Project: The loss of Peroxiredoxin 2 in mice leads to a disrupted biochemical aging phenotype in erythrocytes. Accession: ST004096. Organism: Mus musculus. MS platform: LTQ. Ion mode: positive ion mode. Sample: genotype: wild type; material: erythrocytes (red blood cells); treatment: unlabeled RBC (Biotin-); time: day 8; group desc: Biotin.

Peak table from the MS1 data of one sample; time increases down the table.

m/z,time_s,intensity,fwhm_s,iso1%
308.0,40,2.2e4,2,-
307.2,40,2.2e4,2,-
333.9,40,1.3e4,2,-
268.1,41,7.4e4,3,-
472.1,41,6.4e4,4,-
276.4,41,1.5e4,2,-
370.8,41,1.4e4,2,-
291.1,41,1.4e4,5,-
471.7,41,5.4e4,4,-
355.1,41,5.0e4,3,-
334.7,41,2.7e4,3,29
130.3,41,2.4e4,9,-
193.1,41,6.8e4,2,-
200.2,41,3.4e4,4,-
372.9,41,2.6e4,2,-
194.2,41,2.1e4,2,-
337.1,41,1.8e4,3,-
267.0,41,1.2e4,6,-
187.2,42,9.3e4,4,-
251.1,42,2.2e4,9,-
272.9,42,1.2e4,6,-
248.1,42,3.6e4,2,-
391.1,42,2.7e4,4,-
278.2,43,2.2e4,3,-
412.1,43,1.7e4,3,-
159.1,43,3.9e4,4,-
383.6,43,3.3e4,2,-
345.9,43,2.0e4,2,-
113.1,43,1.7e4,6,-
543.6,43,1.2e4,2,-
446.9,43,1.2e4,3,-
138.1,44,6.4e4,2,-
453.9,44,2.0e4,2,-
371.2,44,1.2e4,9,-
454.9,45,4.8e4,2,21
191.1,45,4.0e4,2,-
272.1,45,3.1e4,3,-
323.2,45,2.1e4,3,-
379.2,45,1.8e4,3,14
370.4,45,1.6e4,13,-
